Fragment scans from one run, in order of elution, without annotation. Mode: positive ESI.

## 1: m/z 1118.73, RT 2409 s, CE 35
630.53  0.165
651.30  0.211
664.21  0.384
666.66  0.166
747.55  0.211
810.80  0.273
890.40  0.178
956.20  0.199
956.83  0.846
962.48  0.253
976.49  0.191
1002.90  0.279
1060.55  0.195
1100.71  1.000

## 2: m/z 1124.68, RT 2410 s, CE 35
994.58  0.084
995.68  0.065
1037.64  0.030
1038.63  0.047
1065.68  1.000
1066.63  0.966
1095.61  0.033
1096.72  0.033
1105.67  0.238
1106.65  0.239

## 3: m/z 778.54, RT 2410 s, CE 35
267.14  0.065
268.12  0.053
274.24  0.086
301.27  0.044
343.08  0.045
369.30  0.069
403.61  0.104
455.48  0.042
457.13  0.051
499.18  0.082
500.29  1.000
504.94  0.273
518.21  0.096
518.82  0.191
533.09  0.036
535.59  0.060
554.13  0.068
577.86  0.134
581.46  0.106
593.57  0.060
595.60  0.167
598.60  0.099
616.60  0.178
619.48  0.073
629.84  0.170
637.29  0.042
638.88  0.123
645.97  0.081
653.23  0.071
666.66  0.456
694.57  0.089
709.25  0.085
726.54  0.090
739.63  0.123
759.55  0.044
760.39  0.234

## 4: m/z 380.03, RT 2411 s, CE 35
311.96  1.000

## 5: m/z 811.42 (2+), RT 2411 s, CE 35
666.08  0.126
680.14  0.490
681.07  0.081
722.70  0.149
723.54  0.041
727.75  0.042
736.64  1.000
737.46  0.209
788.16  0.156
789.03  0.075
793.63  0.060
801.68  0.041
994.48  0.037
1065.52  0.061
1066.54  0.051
1164.51  0.109
1165.49  0.126
1166.66  0.040
1221.56  0.046
1222.59  0.051

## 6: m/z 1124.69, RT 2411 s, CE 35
994.55  0.036
995.68  0.071
1038.72  0.040
1065.64  0.554
1066.61  1.000
1096.66  0.042
1105.64  0.116
1106.65  0.255

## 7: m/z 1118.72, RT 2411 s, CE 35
439.15  0.237
499.37  0.421
681.38  0.334
768.80  0.268
908.12  0.192
938.63  0.257
956.68  0.806
964.32  1.000
1021.81  0.659
1027.31  0.259
1073.77  0.355
1082.22  0.246
1091.68  0.377
1100.84  0.181

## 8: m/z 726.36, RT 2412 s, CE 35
221.10  0.180
271.23  0.127
293.11  0.213
313.67  0.198
335.20  0.099
347.40  0.155
349.57  0.104
396.19  0.171
413.31  0.120
444.92  0.098
474.08  0.365
506.03  0.379
526.13  0.105
536.56  0.188
540.61  0.153
567.03  0.114
574.46  0.147
584.36  0.213
595.64  0.154
596.47  0.182
603.34  0.167
608.28  0.643
608.90  0.197
609.51  0.786
610.61  0.377
613.52  0.194
614.47  0.594
618.78  0.117
626.76  0.784
627.44  1.000
628.69  0.508
676.11  0.102
685.35  0.398
690.25  0.175
707.64  0.443
708.39  0.379

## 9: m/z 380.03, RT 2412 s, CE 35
311.95  1.000

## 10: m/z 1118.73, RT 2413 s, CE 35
358.16  0.177
485.38  0.155
638.61  0.471
938.17  0.064
1053.31  0.076
1081.32  1.000
1083.71  0.094
1089.80  0.307
1091.75  0.507

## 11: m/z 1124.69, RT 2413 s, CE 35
994.53  0.094
995.60  0.079
1037.59  0.033
1038.74  0.037
1065.66  1.000
1066.62  0.967
1095.65  0.038
1096.71  0.036
1105.68  0.228
1106.65  0.249

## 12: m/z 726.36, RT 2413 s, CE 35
237.26  0.102
259.09  0.106
294.98  0.134
331.49  0.079
386.04  0.213
389.35  0.114
390.28  0.076
411.48  0.065
445.36  0.127
464.37  0.082
529.06  0.057
535.57  0.120
544.12  0.101
553.45  0.080
562.18  0.064
563.58  0.159
597.37  0.113
608.35  0.382
609.36  0.714
611.37  0.170
613.48  0.444
614.41  0.103
625.15  0.103
626.62  0.307
627.34  1.000
628.45  0.429
636.42  0.154
656.98  0.136
662.74  0.132
685.81  0.090
689.51  0.140
693.53  0.133
707.29  0.763
708.54  0.293
709.51  0.180
710.81  0.166

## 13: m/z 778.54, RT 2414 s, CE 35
299.05  0.118
336.50  0.135
359.24  0.060
430.90  0.066
435.03  0.084
446.15  0.101
466.06  0.096
500.48  1.000
502.73  0.101
504.43  0.129
518.34  0.471
568.58  0.043
616.43  0.041
630.33  0.086
647.54  0.072
661.49  0.089
662.12  0.062
666.08  0.059
666.78  0.080
678.57  0.051
680.21  0.115
684.72  0.091
688.35  0.207
692.53  0.089
742.43  0.059
759.70  0.077

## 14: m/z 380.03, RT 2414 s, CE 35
311.96  1.000

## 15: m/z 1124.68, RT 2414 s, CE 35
994.61  0.080
995.59  0.068
1037.66  0.045
1038.71  0.039
1065.65  0.918
1066.62  1.000
1095.68  0.032
1096.61  0.036
1105.67  0.228
1106.63  0.228

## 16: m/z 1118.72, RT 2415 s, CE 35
354.25  0.373
364.50  0.223
534.31  0.249
580.82  0.631
749.36  1.000
777.47  0.113
833.76  0.384
903.59  0.384
935.35  0.663
937.85  0.602
965.93  0.239
1100.58  0.489

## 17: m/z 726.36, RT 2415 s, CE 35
317.00  0.068
320.18  0.126
341.16  0.113
344.34  0.146
403.09  0.072
445.21  0.197
465.37  0.072
469.30  0.112
472.66  0.089
487.35  0.135
515.49  0.096
530.35  0.090
545.28  0.078
553.32  0.086
581.12  0.106
584.65  0.116
608.31  0.422
609.42  0.182
610.23  0.064
613.03  0.189
623.40  0.141
625.49  0.220
627.31  1.000
628.62  0.565
637.02  0.129
641.22  0.062
642.17  0.134
658.47  0.124
685.50  0.158
689.74  0.071
690.49  0.063
698.04  0.087
703.42  0.162
708.47  0.278
710.65  0.186
711.90  0.094

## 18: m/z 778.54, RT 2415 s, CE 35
281.33  0.113
360.22  0.033
479.16  0.060
500.42  1.000
503.41  0.115
518.30  0.643
533.20  0.077
536.17  0.055
615.39  0.151
622.41  0.150
661.50  0.040
665.27  0.115
680.02  0.081
699.60  0.074
707.09  0.106
719.20  0.101
720.48  0.056
737.02  0.036
743.69  0.092
746.16  0.034
760.04  0.217
760.93  0.033

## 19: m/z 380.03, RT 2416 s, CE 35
311.93  1.000

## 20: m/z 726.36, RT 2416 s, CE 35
251.50  0.105
275.45  0.091
283.33  0.106
293.29  0.108
308.62  0.120
319.44  0.126
333.35  0.071
360.25  0.084
446.11  0.214
448.33  0.073
464.04  0.104
498.30  0.102
518.84  0.071
528.51  0.232
550.53  0.091
563.41  0.256
578.27  0.104
595.83  0.107
599.23  0.243
605.47  0.077
608.35  0.390
609.20  1.000
613.35  0.143
626.78  0.550
627.44  0.812
628.52  0.590
632.80  0.146
639.56  0.175
665.36  0.106
670.47  0.079
680.10  0.151
685.31  0.095
689.53  0.073
703.15  0.333
707.63  0.233
708.25  0.223

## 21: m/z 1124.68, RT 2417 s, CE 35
994.63  0.074
995.68  0.064
1037.59  0.030
1038.63  0.035
1065.65  0.951
1066.64  1.000
1105.62  0.202
1106.64  0.258

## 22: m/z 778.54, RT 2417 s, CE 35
249.80  0.073
258.03  0.123
307.44  0.162
341.27  0.402
357.13  0.115
403.16  0.180
404.06  0.084
455.36  0.194
465.17  0.060
471.26  0.054
479.60  0.149
497.35  0.169
500.33  0.803
518.21  1.000
547.29  0.093
595.65  0.073
599.38  0.122
607.62  0.096
614.56  0.143
619.59  0.068
621.58  0.123
661.07  0.119
665.33  0.208
666.60  0.941
679.58  0.188
680.45  0.131
695.06  0.266
699.67  0.192
700.72  0.431
714.19  0.132
724.10  0.146
755.31  0.257
759.33  0.304
760.50  0.758
763.19  0.122
778.50  0.158

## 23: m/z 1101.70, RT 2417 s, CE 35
339.20  0.065
485.34  0.170
486.29  0.076
504.22  0.062
514.31  0.030
598.25  0.033
607.46  0.085
632.35  0.038
647.39  0.303
665.34  1.000
891.41  0.072
892.44  0.057
970.48  0.054
1043.36  0.180
1083.66  0.300

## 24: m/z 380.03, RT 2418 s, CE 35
311.96  1.000

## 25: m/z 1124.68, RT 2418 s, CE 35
994.58  0.069
995.63  0.058
1037.64  0.030
1038.64  0.042
1065.62  0.869
1066.61  1.000
1096.66  0.032
1105.67  0.200
1106.60  0.265

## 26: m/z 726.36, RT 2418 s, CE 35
249.05  0.051
261.04  0.222
308.12  0.166
315.26  0.067
327.42  0.141
333.95  0.124
347.23  0.060
351.24  0.071
431.20  0.121
445.08  0.040
446.09  0.058
455.88  0.168
465.30  0.048
501.40  0.266
527.39  0.450
534.55  0.140
553.86  0.122
560.51  0.236
577.66  0.077
587.74  0.037
595.51  0.056
608.17  0.284
609.31  1.000
611.31  0.061
613.52  0.914
621.56  0.093
627.43  0.991
628.34  0.360
667.13  0.239
672.25  0.225
685.07  0.227
696.87  0.046
702.93  0.188
707.35  0.692
708.13  0.259
708.98  0.266

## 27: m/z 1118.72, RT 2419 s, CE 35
340.51  0.287
478.33  0.262
485.07  0.395
556.52  0.351
667.44  1.000
682.31  0.224
699.46  0.324
821.98  0.578
847.64  0.345
947.76  0.136
985.95  0.474
987.91  0.263
1075.66  0.415
1089.64  0.299
1091.62  0.699
1100.57  0.370
1101.90  0.146

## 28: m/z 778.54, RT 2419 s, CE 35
281.28  0.082
282.15  0.117
309.81  0.066
317.20  0.152
441.23  0.037
462.57  0.343
500.37  1.000
503.92  0.150
509.19  0.114
517.92  0.297
518.52  0.050
532.62  0.166
539.41  0.128
549.00  0.188
551.41  0.089
552.52  0.174
555.15  0.104
562.23  0.248
615.42  0.244
635.41  0.065
640.74  0.342
646.31  0.065
647.68  0.044
661.33  0.100
666.47  0.283
678.50  0.138
692.74  0.289
742.84  0.145
746.20  0.099
760.56  0.321

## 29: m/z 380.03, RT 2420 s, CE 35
311.91  1.000

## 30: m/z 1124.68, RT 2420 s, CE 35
994.63  0.071
995.65  0.071
1037.66  0.040
1038.63  0.037
1065.64  1.000
1066.61  0.997
1095.66  0.040
1096.78  0.032
1105.70  0.233
1106.62  0.243
